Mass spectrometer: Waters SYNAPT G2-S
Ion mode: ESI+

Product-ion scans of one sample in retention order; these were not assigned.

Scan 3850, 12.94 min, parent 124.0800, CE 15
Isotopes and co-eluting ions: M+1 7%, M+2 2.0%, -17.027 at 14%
58.7754  25; 64.1404  100; 98.0655  29; 124.0832  21

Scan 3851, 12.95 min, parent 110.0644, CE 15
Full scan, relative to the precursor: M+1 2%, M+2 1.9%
78.0339  56; 110.0638  100

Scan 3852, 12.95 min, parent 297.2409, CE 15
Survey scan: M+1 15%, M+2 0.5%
105.0627  64; 133.0809  41; 157.0182  39; 172.1650  84; 178.0738  52; 183.9165  45; 185.0654  77; 198.1476  93; 227.0602  48; 231.1194  46; 256.0197  54; 271.0407  86; 272.0499  52; 297.2396  100

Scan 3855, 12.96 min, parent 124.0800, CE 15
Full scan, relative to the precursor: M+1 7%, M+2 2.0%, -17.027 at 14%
72.0729  100; 110.0630  73; 124.0770  31

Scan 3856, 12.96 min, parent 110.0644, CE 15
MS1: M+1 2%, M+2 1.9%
70.0581  49; 72.9299  33; 84.9396  64; 95.9459  91; 98.9536  28; 99.9423  55; 100.9491  100

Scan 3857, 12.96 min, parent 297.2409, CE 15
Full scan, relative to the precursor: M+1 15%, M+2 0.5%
72.0720  41; 109.0722  33; 122.0756  22; 133.0687  62; 145.8683  23; 149.0985  58; 159.0480  38; 171.0758  26; 181.0554  29; 181.0672  23; 196.0758  24; 241.0760  88; 254.0963  38; 297.2401  100

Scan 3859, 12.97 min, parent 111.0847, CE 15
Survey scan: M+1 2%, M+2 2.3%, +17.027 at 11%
52.0258  36; 63.8956  35; 67.9978  40; 70.0105  77; 70.0584  94; 71.0011  83; 72.0886  45; 81.9302  36; 92.8710  34; 97.9467  89; 105.8945  98; 106.9676  57; 108.0251  40; 111.0854  100

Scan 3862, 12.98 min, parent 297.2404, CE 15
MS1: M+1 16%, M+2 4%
95.0774  15; 118.0559  14; 121.0679  19; 124.8707  14; 126.8699  14; 138.1209  16; 160.0665  14; 173.8755  18; 224.0223  32; 252.9687  19; 253.0292  18; 254.1625  16; 255.1243  17; 297.2424  100

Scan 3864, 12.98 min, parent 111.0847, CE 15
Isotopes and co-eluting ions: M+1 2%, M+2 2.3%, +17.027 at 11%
99.9402  23; 111.0856  100

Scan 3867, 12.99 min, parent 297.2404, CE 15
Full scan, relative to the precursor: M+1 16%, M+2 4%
99.0615  72; 125.9576  48; 130.0326  52; 133.0659  62; 157.8549  62; 162.0727  100; 163.0937  60; 168.0825  52; 170.0661  62; 173.0348  52; 182.9791  70; 213.0906  46; 225.1507  62; 267.2046  50

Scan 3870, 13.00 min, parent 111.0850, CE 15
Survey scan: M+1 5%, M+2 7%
61.9006  31; 61.9297  100; 63.9253  26; 70.0397  38; 72.0745  40; 80.9704  65; 86.8682  35; 86.9967  35; 97.0345  38; 99.9197  32; 103.9623  58; 107.0884  36; 108.0469  29; 111.0854  39

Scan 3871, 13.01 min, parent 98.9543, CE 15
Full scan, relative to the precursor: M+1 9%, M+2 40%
57.5143  33; 72.7639  100

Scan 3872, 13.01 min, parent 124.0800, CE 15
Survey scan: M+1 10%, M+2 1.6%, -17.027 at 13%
105.0881  40; 108.0634  100; 110.0772  38; 122.1623  67; 124.0817  62

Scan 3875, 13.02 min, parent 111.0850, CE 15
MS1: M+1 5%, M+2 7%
99.9591  70; 111.0856  100

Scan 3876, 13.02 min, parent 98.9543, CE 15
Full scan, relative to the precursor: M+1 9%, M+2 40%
68.5334  100

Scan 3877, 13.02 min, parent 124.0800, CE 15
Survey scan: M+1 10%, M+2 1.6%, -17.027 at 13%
82.0595  48; 97.0702  41; 98.0743  60; 107.8430  46; 124.0811  100

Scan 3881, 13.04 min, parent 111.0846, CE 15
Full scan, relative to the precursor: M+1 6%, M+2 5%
63.0160  39; 66.9709  53; 66.9980  63; 72.0051  42; 73.9887  65; 75.9165  55; 81.0628  61; 83.1082  39; 91.9644  59; 95.8605  41; 98.0935  100; 98.8897  39; 101.0019  49; 107.9590  84

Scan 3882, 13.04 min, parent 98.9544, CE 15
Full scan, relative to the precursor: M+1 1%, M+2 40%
52.1901  100

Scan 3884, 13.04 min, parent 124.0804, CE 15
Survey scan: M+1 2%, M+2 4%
63.0157  40; 110.0767  71; 124.0812  100

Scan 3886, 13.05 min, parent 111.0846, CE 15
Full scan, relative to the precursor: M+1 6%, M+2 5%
81.9306  51; 94.0310  36; 100.9514  46; 111.0857  100

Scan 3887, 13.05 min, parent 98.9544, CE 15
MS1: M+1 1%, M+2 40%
97.5851  100

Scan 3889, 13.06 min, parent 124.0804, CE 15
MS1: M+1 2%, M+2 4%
66.0271  23; 81.0805  25; 98.0646  44; 124.0787  100

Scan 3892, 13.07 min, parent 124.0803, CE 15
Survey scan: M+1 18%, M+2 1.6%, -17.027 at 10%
59.8944  31; 63.9511  59; 66.9915  29; 67.9222  38; 73.9159  37; 74.1080  36; 76.8728  100; 77.0452  43; 80.0007  59; 89.0163  28; 91.1049  27; 97.1065  40; 101.9893  32; 103.8982  36

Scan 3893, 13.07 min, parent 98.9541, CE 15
95.9301  100

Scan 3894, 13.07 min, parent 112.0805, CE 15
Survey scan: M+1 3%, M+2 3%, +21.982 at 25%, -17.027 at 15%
62.9089  83; 98.9569  100; 99.9391  78

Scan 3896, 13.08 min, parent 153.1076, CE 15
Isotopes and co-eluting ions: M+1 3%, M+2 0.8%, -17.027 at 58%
79.0493  100; 107.0783  39; 112.0808  34; 114.0586  57; 114.0936  27; 153.1082  81

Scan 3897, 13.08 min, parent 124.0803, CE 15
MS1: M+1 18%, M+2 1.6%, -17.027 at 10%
106.0574  75; 110.0649  98; 124.0810  100

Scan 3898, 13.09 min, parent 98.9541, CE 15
54.9295  100

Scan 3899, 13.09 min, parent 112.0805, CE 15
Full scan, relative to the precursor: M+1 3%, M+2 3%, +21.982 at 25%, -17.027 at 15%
70.0563  100; 95.0544  94; 96.0736  90; 101.9385  56; 112.0842  87

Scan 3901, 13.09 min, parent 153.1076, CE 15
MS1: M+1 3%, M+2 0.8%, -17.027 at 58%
71.0522  39; 97.9606  44; 110.0633  83; 110.0721  43; 111.0857  83; 112.0785  73; 113.9584  43; 153.1073  100

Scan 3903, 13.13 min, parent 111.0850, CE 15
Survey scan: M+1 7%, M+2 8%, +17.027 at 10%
66.0262  10; 70.0564  9; 82.9350  16; 95.0538  22; 96.0493  30; 111.0860  100

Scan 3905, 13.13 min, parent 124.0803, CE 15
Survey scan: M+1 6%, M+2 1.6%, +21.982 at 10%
81.0470  55; 85.0686  48; 124.0831  100

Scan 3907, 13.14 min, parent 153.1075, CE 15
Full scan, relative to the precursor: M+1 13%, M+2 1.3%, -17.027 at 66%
54.0383  64; 98.0648  28; 109.0677  23; 111.0650  42; 114.0936  42; 136.0792  100; 153.1078  65

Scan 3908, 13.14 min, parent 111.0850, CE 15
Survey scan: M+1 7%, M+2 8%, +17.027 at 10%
109.0677  42; 111.0862  100

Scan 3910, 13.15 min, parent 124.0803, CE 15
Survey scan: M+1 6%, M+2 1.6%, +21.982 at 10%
81.0382  47; 109.0574  52; 110.0583  100; 110.0646  59

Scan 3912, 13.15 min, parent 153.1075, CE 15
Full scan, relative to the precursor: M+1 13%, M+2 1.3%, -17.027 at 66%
57.9269  26; 70.0581  30; 84.0506  55; 98.0644  44; 100.9478  25; 109.0768  28; 112.0804  29; 113.0641  40; 113.1018  24; 114.0945  40; 126.0924  22; 128.0409  24; 138.0969  32; 153.1075  100

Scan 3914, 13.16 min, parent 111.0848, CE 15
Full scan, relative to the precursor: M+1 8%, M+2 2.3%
59.0849  41; 64.0464  33; 69.9392  25; 70.0582  36; 86.8719  29; 94.0489  36; 96.8730  26; 97.9491  30; 98.9549  100; 99.9882  74; 104.1438  50; 106.0168  29; 107.0615  24; 111.0841  89

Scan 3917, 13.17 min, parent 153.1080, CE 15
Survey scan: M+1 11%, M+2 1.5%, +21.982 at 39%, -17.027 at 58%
84.0348  25; 95.0530  66; 97.0702  34; 98.0656  85; 109.0706  51; 111.0857  39; 112.0794  32; 114.0965  100; 115.0479  98; 123.0869  40; 153.1097  84

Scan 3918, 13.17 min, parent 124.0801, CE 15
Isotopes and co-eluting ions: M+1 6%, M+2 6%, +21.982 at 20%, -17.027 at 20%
70.0687  25; 107.0535  50; 124.0770  23; 124.0831  100

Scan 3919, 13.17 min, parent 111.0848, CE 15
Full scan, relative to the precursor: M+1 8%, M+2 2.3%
97.9465  20; 98.9517  22; 100.9494  43; 111.0839  100

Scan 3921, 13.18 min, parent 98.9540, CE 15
85.4705  100

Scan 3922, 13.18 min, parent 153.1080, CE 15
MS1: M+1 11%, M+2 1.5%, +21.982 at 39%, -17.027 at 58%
72.9306  48; 82.1176  50; 88.0679  23; 94.0334  29; 109.0711  18; 111.0857  34; 112.0808  57; 114.0961  41; 135.0840  15; 153.1071  100

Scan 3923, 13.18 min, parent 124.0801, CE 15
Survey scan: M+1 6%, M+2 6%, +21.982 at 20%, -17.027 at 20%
94.0597  42; 124.0802  100

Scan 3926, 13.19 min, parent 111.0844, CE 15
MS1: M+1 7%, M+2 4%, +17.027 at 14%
111.0833  100

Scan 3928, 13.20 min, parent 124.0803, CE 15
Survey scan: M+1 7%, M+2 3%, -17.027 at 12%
102.0361  83; 107.0546  100

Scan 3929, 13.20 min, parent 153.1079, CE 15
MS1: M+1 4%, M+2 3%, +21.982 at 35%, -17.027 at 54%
98.0651  53; 99.0408  92; 111.0719  62; 112.0794  100; 137.1015  32; 150.0432  40; 153.1084  38

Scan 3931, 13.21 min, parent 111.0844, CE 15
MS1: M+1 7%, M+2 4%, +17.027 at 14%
70.0572  58; 72.0720  96; 111.0856  100

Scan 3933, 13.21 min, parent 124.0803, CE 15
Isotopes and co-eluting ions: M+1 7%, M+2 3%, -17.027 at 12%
66.0265  38; 79.0478  69; 107.0519  51; 110.0653  100

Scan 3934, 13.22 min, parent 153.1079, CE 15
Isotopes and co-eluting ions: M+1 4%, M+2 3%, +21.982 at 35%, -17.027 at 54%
68.0410  22; 84.0728  28; 98.0698  43; 112.0782  100; 114.0939  14; 114.0978  34; 125.0981  31; 126.0966  34; 153.1057  21

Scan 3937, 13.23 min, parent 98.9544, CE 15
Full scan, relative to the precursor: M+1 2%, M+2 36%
84.9585  82; 85.0016  77; 96.2879  100

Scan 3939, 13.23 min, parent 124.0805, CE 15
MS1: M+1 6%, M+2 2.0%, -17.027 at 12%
108.0723  100; 113.9583  51; 124.0785  62

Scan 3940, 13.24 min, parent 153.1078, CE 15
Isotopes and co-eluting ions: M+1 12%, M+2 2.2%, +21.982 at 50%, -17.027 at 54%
112.0322  50; 112.0794  75; 113.9554  100; 114.0379  67; 114.0913  38; 125.0751  35; 126.0976  46; 127.0781  54; 127.8912  90; 137.0983  31; 149.0281  31; 153.1064  33

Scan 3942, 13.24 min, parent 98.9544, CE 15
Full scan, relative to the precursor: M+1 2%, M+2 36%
99.0855  100

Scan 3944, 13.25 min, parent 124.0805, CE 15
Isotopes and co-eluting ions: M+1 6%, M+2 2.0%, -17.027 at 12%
85.6118  80; 124.0819  100

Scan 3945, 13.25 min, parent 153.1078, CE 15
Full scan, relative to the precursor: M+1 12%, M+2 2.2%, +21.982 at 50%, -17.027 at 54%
74.9332  26; 84.0487  100; 98.0633  74; 98.1240  31; 110.0629  35; 112.0793  26; 112.9706  35; 115.9728  30; 127.0832  82; 134.0587  30

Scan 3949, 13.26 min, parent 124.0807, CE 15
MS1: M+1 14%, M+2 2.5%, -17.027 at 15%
50.9412  32; 80.0427  63; 93.0365  59; 96.0556  36; 109.0426  38; 109.0685  57; 111.0834  100; 124.0798  36

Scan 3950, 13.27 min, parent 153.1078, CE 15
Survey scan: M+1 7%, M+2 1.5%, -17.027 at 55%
76.0232  17; 83.0519  19; 95.0530  17; 110.0778  61; 111.0719  18; 112.0808  15; 124.0418  24; 142.0721  27; 153.1078  100

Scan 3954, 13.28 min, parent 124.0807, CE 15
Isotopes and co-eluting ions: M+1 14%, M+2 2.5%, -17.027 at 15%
95.0522  52; 109.0685  30; 122.0664  59; 124.0800  100

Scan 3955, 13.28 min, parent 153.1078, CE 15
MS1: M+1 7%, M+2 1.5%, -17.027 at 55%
70.9344  47; 110.0536  100; 112.0808  92; 136.0824  61

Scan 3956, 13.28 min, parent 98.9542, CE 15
99.0483  100

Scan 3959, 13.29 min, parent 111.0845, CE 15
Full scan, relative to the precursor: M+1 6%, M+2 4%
53.0613  79; 59.9241  68; 77.9504  96; 81.9317  100; 100.0779  63; 111.0842  54

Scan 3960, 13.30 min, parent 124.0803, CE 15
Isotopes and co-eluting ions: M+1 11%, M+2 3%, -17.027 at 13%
97.9616  19; 108.0562  26; 124.0807  100

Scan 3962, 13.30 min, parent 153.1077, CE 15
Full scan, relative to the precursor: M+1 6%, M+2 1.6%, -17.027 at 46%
96.0736  56; 98.0628  52; 109.0681  76; 112.0825  38; 114.0956  30; 123.0481  54; 150.0408  28; 153.1090  100

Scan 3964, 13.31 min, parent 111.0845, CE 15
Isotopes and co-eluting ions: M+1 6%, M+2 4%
71.0533  69; 83.0607  86; 95.0544  100; 98.9539  48

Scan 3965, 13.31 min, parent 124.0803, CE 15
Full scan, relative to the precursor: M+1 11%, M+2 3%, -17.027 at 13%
96.0608  82; 109.0699  59; 124.0779  100

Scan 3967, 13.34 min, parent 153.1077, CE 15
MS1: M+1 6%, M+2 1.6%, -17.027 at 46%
66.9146  20; 96.0457  35; 97.0560  17; 114.0956  23; 153.1071  100

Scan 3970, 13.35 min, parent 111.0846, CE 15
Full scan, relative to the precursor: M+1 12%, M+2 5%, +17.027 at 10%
95.9473  36; 98.9550  62; 111.0844  100

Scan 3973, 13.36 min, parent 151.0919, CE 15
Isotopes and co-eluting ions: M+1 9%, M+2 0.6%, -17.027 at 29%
66.0270  33; 81.0364  24; 83.0538  100; 84.0482  27; 98.0634  19; 109.0691  13; 110.0653  27; 110.0790  21; 111.0735  33; 113.9546  13; 126.0981  23; 134.0645  16; 135.0754  20; 151.0952  23

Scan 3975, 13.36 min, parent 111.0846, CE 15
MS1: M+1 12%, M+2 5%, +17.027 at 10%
69.0381  37; 98.9558  30; 111.0866  100

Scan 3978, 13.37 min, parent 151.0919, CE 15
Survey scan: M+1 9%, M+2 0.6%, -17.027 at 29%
72.0738  56; 82.0312  21; 96.0500  66; 108.0541  32; 110.0644  77; 110.0760  30; 111.0724  49; 111.0785  45; 111.0844  74; 112.0797  100; 113.9538  34; 114.0928  41; 122.0682  44; 135.0832  38

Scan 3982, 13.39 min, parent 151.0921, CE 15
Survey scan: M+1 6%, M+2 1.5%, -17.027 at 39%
83.0540  28; 93.0393  65; 96.0596  19; 109.0721  35; 110.0653  100; 111.0699  52; 111.0741  23; 112.0697  13; 113.9561  17; 126.0987  12

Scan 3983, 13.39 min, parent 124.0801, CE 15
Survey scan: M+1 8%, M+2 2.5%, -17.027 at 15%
64.6930  42; 94.0321  61; 124.0783  100

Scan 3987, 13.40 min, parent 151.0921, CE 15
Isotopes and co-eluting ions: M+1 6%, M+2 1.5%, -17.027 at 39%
72.9306  27; 110.0637  73; 110.0725  78; 111.0730  100; 113.0813  69; 126.0922  35; 136.0781  32

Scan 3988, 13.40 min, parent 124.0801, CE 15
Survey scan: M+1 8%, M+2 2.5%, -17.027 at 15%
84.0753  42; 104.9999  32; 122.0633  51; 124.0784  100

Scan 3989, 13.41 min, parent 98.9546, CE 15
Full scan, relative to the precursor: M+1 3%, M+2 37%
63.6193  100

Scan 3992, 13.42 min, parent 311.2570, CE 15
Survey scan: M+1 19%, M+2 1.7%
95.0536  14; 114.1519  12; 119.0778  7; 140.8625  6; 164.1892  6; 173.0580  9; 186.0952  6; 213.9977  11; 235.1984  8; 251.0699  11; 271.3026  15; 275.9312  7; 295.1984  7; 311.2571  100

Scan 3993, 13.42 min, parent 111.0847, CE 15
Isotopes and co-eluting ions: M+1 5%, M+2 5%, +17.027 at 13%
88.1074  38; 98.0550  100; 111.0866  44

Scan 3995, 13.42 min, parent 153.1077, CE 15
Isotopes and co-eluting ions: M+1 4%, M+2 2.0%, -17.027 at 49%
84.0485  81; 98.0634  37; 99.0420  45; 100.8930  49; 109.0689  32; 111.0711  47; 112.0798  72; 113.0885  32; 135.0644  39; 135.0857  26; 136.0812  26; 153.1052  100

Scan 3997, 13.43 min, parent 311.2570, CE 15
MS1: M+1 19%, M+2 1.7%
90.0241  12; 133.0685  9; 164.9784  14; 172.1161  12; 189.0803  14; 200.0618  10; 216.9008  17; 229.0805  10; 230.0163  13; 251.9226  29; 252.2689  12; 275.1734  9; 296.1482  37; 311.2544  100

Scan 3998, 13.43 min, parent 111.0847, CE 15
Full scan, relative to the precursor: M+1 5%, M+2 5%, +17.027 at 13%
67.0222  54; 111.0860  100

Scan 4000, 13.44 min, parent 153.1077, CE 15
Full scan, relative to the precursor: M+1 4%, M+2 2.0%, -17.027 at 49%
74.0899  64; 110.0667  23; 112.0787  39; 123.0463  100; 126.0978  56; 137.0693  37; 138.0961  22; 153.1055  56

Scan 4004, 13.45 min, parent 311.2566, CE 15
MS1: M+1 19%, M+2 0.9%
83.0527  16; 93.0352  19; 107.0773  27; 161.0942  21; 176.0816  16; 184.1211  19; 185.0621  38; 214.9964  20; 263.1727  22; 282.1503  22; 286.1940  19; 299.1888  27; 306.9278  26; 311.2571  100

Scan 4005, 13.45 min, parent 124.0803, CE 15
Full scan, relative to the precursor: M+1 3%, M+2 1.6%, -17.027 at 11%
77.2946  94; 107.2663  100

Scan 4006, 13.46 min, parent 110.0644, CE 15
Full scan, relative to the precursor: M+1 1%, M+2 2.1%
82.0604  98; 84.9376  71; 95.0539  100; 106.0732  40; 110.0634  32

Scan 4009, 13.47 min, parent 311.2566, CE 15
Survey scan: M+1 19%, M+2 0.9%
133.0937  40; 136.0794  47; 141.0955  43; 148.0479  70; 180.9367  46; 210.0957  64; 211.0371  64; 240.1207  39; 250.0284  49; 270.9984  36; 277.1967  52; 296.2181  43; 297.2165  53; 311.2591  100

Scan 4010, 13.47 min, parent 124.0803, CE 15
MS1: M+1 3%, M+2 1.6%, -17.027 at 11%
95.0182  73; 124.0777  100

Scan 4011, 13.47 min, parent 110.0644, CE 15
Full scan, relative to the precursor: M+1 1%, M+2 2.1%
95.0528  100; 98.9541  62; 98.9590  15

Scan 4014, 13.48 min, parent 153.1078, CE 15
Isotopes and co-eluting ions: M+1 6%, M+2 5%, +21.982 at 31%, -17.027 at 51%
72.9304  38; 75.0146  47; 86.0719  48; 87.9980  48; 95.0513  50; 98.0710  50; 109.9117  90; 111.0907  45; 112.0831  98; 112.0929  48; 114.0959  64; 133.0975  52; 136.0813  48; 153.1088  100

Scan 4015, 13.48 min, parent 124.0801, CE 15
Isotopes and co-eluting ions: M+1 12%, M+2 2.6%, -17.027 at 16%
67.0230  41; 110.0676  66; 111.0720  61; 111.0834  68; 124.0808  100

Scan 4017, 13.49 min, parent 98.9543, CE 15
59.2461  33; 76.1777  77; 79.5805  100

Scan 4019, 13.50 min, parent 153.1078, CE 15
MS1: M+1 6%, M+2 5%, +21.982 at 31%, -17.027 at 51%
95.0523  98; 97.0425  61; 98.0613  48; 109.0450  70; 113.0876  70; 113.9573  91; 114.0941  41; 137.0835  100; 138.0961  87
